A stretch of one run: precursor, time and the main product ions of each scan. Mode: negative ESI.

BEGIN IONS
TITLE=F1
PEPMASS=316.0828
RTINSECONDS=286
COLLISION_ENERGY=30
61.9889 100
71.0116 2
185.0103 5
END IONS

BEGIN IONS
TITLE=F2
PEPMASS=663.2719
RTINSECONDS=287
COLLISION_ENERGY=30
334.1238 6
416.1635 1
460.1367 1
460.1662 2
486.1701 1
504.1813 11
530.1895 4
575.2364 1
619.2573 9
619.2960 2
661.1769 1
663.2773 100
END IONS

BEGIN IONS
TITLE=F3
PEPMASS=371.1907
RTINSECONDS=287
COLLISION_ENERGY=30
59.0144 66
71.0185 10
116.9304 49
189.0593 31
213.1192 100
248.9792 90
341.1610 42
END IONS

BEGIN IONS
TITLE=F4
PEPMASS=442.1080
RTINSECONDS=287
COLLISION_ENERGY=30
71.0138 6
109.0416 35
217.0042 100
279.0956 11
END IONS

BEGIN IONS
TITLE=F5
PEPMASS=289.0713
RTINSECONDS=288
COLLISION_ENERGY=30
127.0523 100
END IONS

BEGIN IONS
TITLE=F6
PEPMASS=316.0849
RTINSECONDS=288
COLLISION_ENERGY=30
59.0125 2
61.9886 100
71.0138 1
228.9482 3
END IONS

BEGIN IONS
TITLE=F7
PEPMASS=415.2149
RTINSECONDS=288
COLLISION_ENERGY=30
171.0752 63
288.9345 25
371.1745 43
371.2017 100
END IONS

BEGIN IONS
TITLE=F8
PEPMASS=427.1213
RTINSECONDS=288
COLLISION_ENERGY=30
59.0109 24
145.0312 27
337.0926 100
END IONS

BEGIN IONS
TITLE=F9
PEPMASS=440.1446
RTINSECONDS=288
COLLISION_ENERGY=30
320.0987 28
380.1170 62
440.1471 100
END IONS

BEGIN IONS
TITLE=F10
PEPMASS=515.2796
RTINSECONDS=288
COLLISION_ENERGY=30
130.0866 2
201.0961 5
211.0824 6
330.2036 7
354.1593 3
366.1491 2
383.1794 5
383.1890 8
454.2241 7
471.2560 100
485.2476 5
496.9120 5
515.2831 30
END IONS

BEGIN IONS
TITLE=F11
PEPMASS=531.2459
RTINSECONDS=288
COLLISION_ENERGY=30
201.0951 14
258.1460 27
372.1726 55
372.1913 26
372.2058 19
457.2176 7
457.2386 36
469.2038 76
487.2014 59
487.2200 100
487.2388 82
487.2596 37
487.4154 15
END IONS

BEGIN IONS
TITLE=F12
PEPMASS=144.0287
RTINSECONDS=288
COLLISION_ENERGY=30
41.9978 100
82.0343 76
99.9269 91
END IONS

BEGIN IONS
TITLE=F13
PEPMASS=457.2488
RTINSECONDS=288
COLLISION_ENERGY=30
116.0732 11
130.0820 41
216.9993 23
217.0148 15
237.1314 24
309.1425 100
422.2196 21
440.2069 65
457.2459 66
END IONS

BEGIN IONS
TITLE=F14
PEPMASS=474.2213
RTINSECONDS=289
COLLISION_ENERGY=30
131.0472 55
285.1559 20
400.1824 96
430.1952 50
430.2426 100
END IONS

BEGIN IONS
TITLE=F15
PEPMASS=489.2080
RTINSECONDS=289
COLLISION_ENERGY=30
145.0598 13
172.1093 5
187.0476 8
309.0784 3
379.2016 11
443.0601 21
445.2397 12
489.2108 100
END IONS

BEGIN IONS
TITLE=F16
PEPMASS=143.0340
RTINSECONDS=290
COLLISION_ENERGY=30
59.0143 100
END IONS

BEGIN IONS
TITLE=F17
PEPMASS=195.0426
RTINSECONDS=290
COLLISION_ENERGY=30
74.9960 7
79.9593 12
114.9706 9
116.9327 5
158.9634 5
159.8881 87
176.8958 100
END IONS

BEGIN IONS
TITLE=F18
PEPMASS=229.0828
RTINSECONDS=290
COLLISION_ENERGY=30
42.0010 100
END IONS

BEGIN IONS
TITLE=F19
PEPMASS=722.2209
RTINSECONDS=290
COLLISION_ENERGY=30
594.2531 4
594.2770 4
612.2753 20
644.2490 12
722.2212 100
END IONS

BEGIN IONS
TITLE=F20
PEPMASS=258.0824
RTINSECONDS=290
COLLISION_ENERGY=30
59.0164 15
116.0712 100
END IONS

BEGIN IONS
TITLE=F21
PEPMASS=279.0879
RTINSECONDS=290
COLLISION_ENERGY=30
59.0153 28
61.9928 50
100.9349 100
116.9327 10
154.9419 90
154.9501 34
END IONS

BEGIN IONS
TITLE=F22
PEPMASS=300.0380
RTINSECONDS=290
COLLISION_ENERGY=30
80.9619 100
END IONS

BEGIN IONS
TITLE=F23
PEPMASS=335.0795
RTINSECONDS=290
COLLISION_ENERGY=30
111.0052 63
141.0062 100
243.0258 94
275.0618 60
END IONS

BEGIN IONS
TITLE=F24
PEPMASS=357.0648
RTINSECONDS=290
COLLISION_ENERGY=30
59.0137 100
73.0336 61
202.9941 34
275.0502 39
295.0397 81
END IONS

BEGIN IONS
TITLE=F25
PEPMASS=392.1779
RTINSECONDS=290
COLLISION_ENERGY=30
357.1314 100
END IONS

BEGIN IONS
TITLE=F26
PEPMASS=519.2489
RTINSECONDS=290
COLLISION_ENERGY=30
265.1473 100
END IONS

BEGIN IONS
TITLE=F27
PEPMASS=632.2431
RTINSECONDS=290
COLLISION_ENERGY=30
632.2470 100
632.3139 20
END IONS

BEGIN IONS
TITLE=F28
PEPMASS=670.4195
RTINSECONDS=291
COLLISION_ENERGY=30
626.3910 48
670.4219 100
END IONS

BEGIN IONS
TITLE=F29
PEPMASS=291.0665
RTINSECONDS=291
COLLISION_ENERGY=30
80.9666 31
210.9591 100
212.9398 25
228.9780 78
254.9488 82
END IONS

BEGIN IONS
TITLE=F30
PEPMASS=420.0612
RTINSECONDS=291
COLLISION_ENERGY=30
61.9887 100
216.0534 14
295.0490 39
321.0417 66
END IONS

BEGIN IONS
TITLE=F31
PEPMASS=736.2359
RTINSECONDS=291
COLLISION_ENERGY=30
266.1538 15
626.3063 8
736.2324 100
END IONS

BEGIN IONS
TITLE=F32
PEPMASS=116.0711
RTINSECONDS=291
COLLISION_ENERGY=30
116.0723 100
END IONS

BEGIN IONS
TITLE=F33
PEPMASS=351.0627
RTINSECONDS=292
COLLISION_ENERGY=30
59.0168 24
112.0448 11
154.0227 38
156.9769 38
172.1071 33
317.0804 55
317.0941 100
END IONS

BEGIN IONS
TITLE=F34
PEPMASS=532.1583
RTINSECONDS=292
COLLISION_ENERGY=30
61.9886 100
END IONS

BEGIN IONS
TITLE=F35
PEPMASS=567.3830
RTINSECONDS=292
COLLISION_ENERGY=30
116.0708 2
242.1517 13
505.0574 5
565.5822 7
567.3823 100
END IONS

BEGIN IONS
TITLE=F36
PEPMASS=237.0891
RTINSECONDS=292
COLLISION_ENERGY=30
61.9898 3
65.9992 2
79.9571 18
99.9471 3
106.9788 1
114.9704 26
116.9270 6
116.9489 4
158.9588 100
176.9735 5
207.0801 2
222.7704 4
222.9400 5
225.0813 1
225.2560 3
226.0086 3
226.0666 4
227.0013 3
227.2359 1
237.0903 28
END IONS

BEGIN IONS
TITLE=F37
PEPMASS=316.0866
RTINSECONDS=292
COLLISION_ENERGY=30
61.9883 100
END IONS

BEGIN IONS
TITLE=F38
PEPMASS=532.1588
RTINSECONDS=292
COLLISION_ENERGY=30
61.9883 100
134.0460 2
END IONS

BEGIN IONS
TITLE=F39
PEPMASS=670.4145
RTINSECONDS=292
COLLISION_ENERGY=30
609.3654 7
626.3932 46
670.4241 100
END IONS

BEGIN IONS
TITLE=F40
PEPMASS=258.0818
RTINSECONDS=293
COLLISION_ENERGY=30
59.0164 22
61.9883 11
116.0663 46
116.0727 39
240.0043 100
240.8039 11
240.8518 11
241.0751 22
241.9037 22
242.8847 56
243.0794 22
244.7494 45
244.9064 34
END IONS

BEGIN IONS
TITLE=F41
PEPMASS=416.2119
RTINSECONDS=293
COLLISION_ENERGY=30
59.0142 20
130.0579 30
130.0659 15
130.0859 44
274.0585 86
355.1479 49
372.1843 100
372.2007 50
416.2073 79
END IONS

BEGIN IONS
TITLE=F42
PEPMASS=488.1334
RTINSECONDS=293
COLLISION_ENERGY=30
488.2556 100
END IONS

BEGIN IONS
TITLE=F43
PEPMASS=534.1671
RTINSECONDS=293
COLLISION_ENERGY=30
61.9886 100
61.9947 16
63.9945 24
471.3320 44
END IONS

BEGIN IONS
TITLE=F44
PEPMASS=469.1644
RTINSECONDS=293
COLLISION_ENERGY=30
134.0467 100
254.1258 2
298.1133 2
320.0948 2
END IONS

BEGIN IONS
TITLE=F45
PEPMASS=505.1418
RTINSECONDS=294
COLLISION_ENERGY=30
134.0472 100
469.1670 5
END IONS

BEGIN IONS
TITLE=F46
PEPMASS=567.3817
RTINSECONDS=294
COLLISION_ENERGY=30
242.1520 6
355.2375 6
567.3823 100
END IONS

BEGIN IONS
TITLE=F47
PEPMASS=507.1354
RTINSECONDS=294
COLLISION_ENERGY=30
116.0692 5
128.0353 7
134.0464 100
135.0417 4
180.0367 6
222.9838 5
260.0483 7
415.9464 16
END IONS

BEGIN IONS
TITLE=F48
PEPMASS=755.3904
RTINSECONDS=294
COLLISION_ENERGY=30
667.3091 5
695.1880 3
711.3551 12
755.3936 100
END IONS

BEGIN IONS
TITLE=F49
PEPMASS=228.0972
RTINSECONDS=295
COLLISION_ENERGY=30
41.9974 21
61.9891 12
82.0333 20
105.0298 100
109.0175 23
120.0544 41
154.0189 40
221.2649 32
221.9219 48
222.1341 32
223.9841 65
224.1906 32
224.7840 98
225.7477 49
225.9430 47
END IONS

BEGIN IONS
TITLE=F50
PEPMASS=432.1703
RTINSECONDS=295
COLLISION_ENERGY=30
59.0180 11
61.9866 11
130.0883 23
195.0010 7
241.0629 45
241.1199 100
388.1685 29
388.1870 10
396.0321 30
END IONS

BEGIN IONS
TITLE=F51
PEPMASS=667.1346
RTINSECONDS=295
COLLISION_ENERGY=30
667.1393 100
667.3767 1
END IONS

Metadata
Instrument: ABI Sciex 6600 TripleTOF
Run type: pooled QC
Method: HILIC, negative mode
Run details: sample source: holobiont; material: Holobiont; chromatography: HILIC; ACQUITY UPLC BEH Amide (100 x 2.1mm,1.7um)
Data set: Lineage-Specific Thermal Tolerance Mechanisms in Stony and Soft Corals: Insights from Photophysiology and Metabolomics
